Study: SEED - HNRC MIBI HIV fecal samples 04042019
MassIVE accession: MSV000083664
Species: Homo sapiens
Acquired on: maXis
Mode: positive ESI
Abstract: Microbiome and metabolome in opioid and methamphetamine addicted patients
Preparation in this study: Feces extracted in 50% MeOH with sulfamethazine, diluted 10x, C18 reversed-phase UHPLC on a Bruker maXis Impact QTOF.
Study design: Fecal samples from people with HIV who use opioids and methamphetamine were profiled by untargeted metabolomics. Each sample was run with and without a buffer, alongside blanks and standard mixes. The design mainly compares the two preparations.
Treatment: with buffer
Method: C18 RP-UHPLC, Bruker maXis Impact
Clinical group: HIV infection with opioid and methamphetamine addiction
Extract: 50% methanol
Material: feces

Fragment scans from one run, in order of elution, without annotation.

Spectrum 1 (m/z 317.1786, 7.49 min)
81.0686 30
95.0870 24
97.9690 29
110.9763 67
128.9881 34
153.0213 23
167.0440 31
171.0304 21
181.0530 20
209.0839 31
221.0883 21
261.1156 58
315.1640 23
317.1794 999

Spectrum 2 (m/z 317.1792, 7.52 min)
97.9681 33
110.9762 54
227.0944 34
317.1792 999

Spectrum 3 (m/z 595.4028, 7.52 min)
317.1784 999
318.1832 183
319.1846 25
335.1904 260
336.1932 54
592.3771 136
592.8805 116
593.3764 77

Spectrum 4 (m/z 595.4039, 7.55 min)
266.1190 40
317.1783 745
318.1857 116
335.1909 275
592.3815 999
592.8798 743
593.3811 239
593.8881 72

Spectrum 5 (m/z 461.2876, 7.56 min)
149.0460 32
166.0933 34
207.0341 146
211.0936 37
223.0642 108
225.0479 117
281.0520 193
282.0474 35
283.0428 34
285.0088 36
299.0611 80
300.0658 30
461.2873 999

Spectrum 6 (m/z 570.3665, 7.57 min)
128.9538 54
133.0839 84
144.0804 90
368.3623 49
525.2858 38
570.3676 999

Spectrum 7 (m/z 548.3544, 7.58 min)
89.0612 47
133.0872 54
177.1119 37
479.2512 35
508.2399 35
523.2734 39
548.3514 999

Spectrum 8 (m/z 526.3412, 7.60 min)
89.0614 39
133.0874 41
144.0772 55
221.1393 50
523.3401 49
526.3397 999

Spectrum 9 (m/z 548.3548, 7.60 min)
89.0615 84
128.9553 64
478.2413 91
509.2837 57
545.3981 59
548.3549 999

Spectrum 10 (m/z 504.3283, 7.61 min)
128.9554 65
133.0851 75
177.1117 51
501.3315 55
504.3250 999

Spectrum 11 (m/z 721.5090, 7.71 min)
133.0851 59
371.2451 35
721.5099 999

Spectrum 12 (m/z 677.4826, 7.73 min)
128.9523 27
133.0861 27
677.4843 999

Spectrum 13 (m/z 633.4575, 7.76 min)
133.0887 51
633.4557 999

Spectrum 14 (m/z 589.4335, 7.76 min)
90.9748 45
515.3689 47
558.0165 68
589.4301 999

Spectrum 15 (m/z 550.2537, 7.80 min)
478.2749 43
489.2239 44
490.2330 93
491.2444 45
493.2664 70
520.2468 44
521.2580 239
522.2628 133
523.2729 49
547.4085 51
550.2544 999

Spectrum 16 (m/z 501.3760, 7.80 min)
128.9525 51
165.0898 49
498.2844 57
501.3770 999

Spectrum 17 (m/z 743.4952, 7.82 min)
87.0472 32
226.9557 33
743.4924 999

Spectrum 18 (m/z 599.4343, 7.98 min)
319.1954 999
320.1991 187
337.2057 701
338.2094 175
339.2046 40

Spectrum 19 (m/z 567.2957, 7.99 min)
509.2574 54
535.2716 100
536.2636 46
567.2968 999

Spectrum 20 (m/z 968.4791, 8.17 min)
533.2546 999
534.2622 393
535.2665 106
739.3321 52
940.4795 162
941.4803 117
966.6928 39
968.4655 105

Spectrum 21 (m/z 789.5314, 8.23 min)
133.0880 34
210.1196 27
310.2856 19
469.8736 20
789.5344 999

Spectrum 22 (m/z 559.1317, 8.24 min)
207.0318 32
209.0298 56
223.0643 47
225.0596 61
226.0510 32
268.9941 41
283.0469 37
301.0648 29
301.2123 54
355.0692 43
356.0700 51
357.0702 63
358.0684 33
559.1321 999

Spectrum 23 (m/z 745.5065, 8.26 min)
133.0831 26
745.5072 999

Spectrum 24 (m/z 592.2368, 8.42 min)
532.2512 43
534.2548 107
535.2762 87
536.2841 46
564.2497 48
565.2281 326
566.2336 105
592.2385 999

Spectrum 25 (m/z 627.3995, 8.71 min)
87.0437 47
333.9588 43
354.0733 45
478.9909 46
542.0135 91
560.0361 43
624.0338 999
624.8923 72
625.0397 184
625.3904 292
627.4008 344

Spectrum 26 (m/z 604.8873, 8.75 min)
178.9998 197
179.9997 68
180.9786 52
181.0005 82
194.9974 146
197.0113 102
502.8124 102
503.3203 60
602.3846 102
602.4840 92
604.8868 999

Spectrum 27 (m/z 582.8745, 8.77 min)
80.9487 90
128.9541 62
354.0794 97
558.0187 111
580.3612 124
581.3717 312
582.8702 999

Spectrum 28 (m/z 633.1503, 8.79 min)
223.0663 59
224.0634 41
225.0611 61
281.0503 43
282.0510 53
283.0498 47
285.0155 40
299.0642 44
355.0704 101
356.0690 83
357.0662 151
358.0706 45
373.0999 39
633.1500 999

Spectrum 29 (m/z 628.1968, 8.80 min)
207.0338 99
223.0633 451
225.0450 122
267.0001 276
281.0516 285
285.0091 223
299.0624 215
341.0188 161
355.0703 999
356.0718 327
357.0694 206
359.0288 108
371.1030 194
429.0886 116

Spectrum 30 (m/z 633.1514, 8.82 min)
73.0466 57
223.0645 117
225.0595 64
227.0401 50
266.9988 49
281.0494 54
283.0517 55
287.0089 63
299.0672 43
355.0687 59
356.0714 70
357.0686 221
358.0673 54
633.1492 999

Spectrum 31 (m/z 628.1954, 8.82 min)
73.0466 115
223.0649 505
225.0435 210
266.9993 291
281.0495 298
285.0097 310
299.0619 249
341.0184 207
355.0695 999
356.0714 286
357.0691 195
359.0306 112
371.1024 146
625.3906 138

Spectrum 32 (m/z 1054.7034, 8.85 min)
254.2136 27
255.2135 35
1054.6996 999

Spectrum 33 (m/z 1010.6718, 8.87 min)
89.0576 10
133.0878 21
177.1221 10
254.2099 29
255.2142 17
277.2203 11
299.2443 10
989.6945 15
1010.6751 999

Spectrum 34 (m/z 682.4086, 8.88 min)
128.9526 57
203.1209 36
613.3836 32
682.4086 999

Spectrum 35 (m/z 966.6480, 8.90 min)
87.0448 7
89.0604 9
133.0875 6
175.1311 5
254.2093 33
255.2146 10
298.2407 8
299.2434 5
945.6768 12
946.6614 9
947.6863 9
966.6493 999

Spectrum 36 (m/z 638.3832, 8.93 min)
184.8884 34
233.1932 49
354.0840 27
635.1308 56
636.1558 37
638.3826 999

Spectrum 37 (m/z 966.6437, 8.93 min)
117.0950 31
133.0863 33
233.1768 31
254.2138 29
966.6492 999

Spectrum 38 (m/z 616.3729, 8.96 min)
80.9484 57
269.9360 63
289.9464 85
331.9531 92
351.9581 81
393.9730 190
413.9783 56
415.9758 62
455.9938 146
475.9947 99
477.9939 187
540.0090 566
558.0159 286
616.3697 999

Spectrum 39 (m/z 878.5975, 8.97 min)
117.0915 8
133.0857 8
254.2120 9
255.2150 13
878.5963 999

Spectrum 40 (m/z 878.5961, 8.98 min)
133.0840 7
254.2148 20
255.2170 10
299.2419 7
878.5961 999

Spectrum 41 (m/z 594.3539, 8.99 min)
80.9469 30
132.9863 35
242.8447 44
346.7923 34
592.4469 34
594.3564 999

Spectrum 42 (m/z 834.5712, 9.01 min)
254.2127 9
631.4293 6
814.5997 5
834.5707 999

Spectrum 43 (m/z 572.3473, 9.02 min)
80.9476 47
184.8877 47
245.1566 41
514.3492 94
572.3447 999

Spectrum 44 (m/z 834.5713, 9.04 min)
117.0909 18
133.0858 7
221.1378 7
254.2126 16
328.7730 7
814.6097 7
834.5694 999

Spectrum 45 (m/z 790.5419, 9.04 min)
89.0598 8
133.0873 6
255.2131 6
538.3479 5
790.5442 999

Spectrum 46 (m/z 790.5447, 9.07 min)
177.1133 5
254.2136 7
519.3315 6
790.5448 999

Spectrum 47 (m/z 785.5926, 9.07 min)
87.0468 118
133.0865 79
166.0903 86
254.2124 999
255.2154 213
265.1430 96
277.2167 121
298.2363 188
475.2867 93
586.3930 345
587.4029 89
768.5541 232
769.5750 139

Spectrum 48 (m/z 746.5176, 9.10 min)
255.2131 5
746.5186 999

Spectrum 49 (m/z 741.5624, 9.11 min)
140.0707 59
204.1196 62
254.2116 999
255.2179 186
298.2364 132
493.3107 92
542.3673 275
543.3708 85
724.5402 203
725.5374 102

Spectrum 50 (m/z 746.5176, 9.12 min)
133.0850 9
354.0849 10
543.3771 10
746.5178 999

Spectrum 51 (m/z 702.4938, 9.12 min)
702.4922 999

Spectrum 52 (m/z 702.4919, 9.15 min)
306.2812 6
449.2867 8
702.4916 999

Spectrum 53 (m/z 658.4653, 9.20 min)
80.9505 12
184.8888 32
242.8501 17
284.8149 13
405.2679 22
658.4662 999

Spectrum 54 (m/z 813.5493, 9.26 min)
89.0612 51
813.5425 999

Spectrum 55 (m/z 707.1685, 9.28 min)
223.0640 23
224.0655 24
266.9998 28
281.0523 35
300.0611 21
301.0572 21
341.0232 28
355.0684 37
356.0737 35
357.0699 84
358.0643 26
361.0318 19
372.1091 23
707.1696 999

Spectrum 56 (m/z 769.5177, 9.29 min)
133.0866 23
707.1592 28
708.1657 35
709.1699 44
711.1666 28
769.5213 999

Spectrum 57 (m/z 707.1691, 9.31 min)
223.0643 43
282.0532 27
342.0243 38
356.0718 51
357.0745 39
358.0677 30
705.4749 29
707.1702 999

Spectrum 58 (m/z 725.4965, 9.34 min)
587.5404 33
725.4952 999

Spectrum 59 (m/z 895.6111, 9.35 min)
117.0894 16
895.6099 999

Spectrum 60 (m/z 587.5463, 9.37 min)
184.8888 53
558.0087 134
587.5469 999

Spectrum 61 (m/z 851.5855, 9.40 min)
228.2044 19
848.5325 14
851.5883 999

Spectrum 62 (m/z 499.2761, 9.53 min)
184.8888 117
185.8882 46
244.8399 40
332.0973 41
499.2775 999

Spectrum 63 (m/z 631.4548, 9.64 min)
128.9558 36
355.0761 72
356.0800 35
631.4565 999

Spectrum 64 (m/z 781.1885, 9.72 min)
223.0653 45
267.0009 32
269.0019 33
281.0514 24
282.0515 44
301.0619 23
341.0219 26
355.0693 56
356.0707 65
357.0693 59
358.0648 22
361.0276 22
431.0835 24
781.1869 999

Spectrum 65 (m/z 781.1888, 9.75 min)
216.9219 28
223.0675 38
281.0527 47
299.0748 33
355.0700 52
356.0704 41
357.0708 64
361.0284 31
431.0889 34
781.1882 999

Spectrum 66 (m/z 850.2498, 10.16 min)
223.0626 165
266.9984 112
281.0527 180
299.0640 199
341.0188 363
355.0705 999
356.0725 391
357.0686 264
359.0296 269
371.1002 360
372.1024 165
373.1038 159
429.0894 348
445.1172 143

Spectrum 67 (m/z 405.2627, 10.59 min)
80.9480 57
184.8893 62
360.3141 42
403.2380 40
405.2605 999

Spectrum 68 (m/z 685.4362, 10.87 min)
685.4360 999

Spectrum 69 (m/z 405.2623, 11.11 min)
80.9478 47
293.1412 68
405.2614 999

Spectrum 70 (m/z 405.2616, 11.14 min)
90.9736 42
273.1378 44
405.2616 999

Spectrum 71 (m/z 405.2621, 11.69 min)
90.9778 62
158.9655 33
405.2632 999
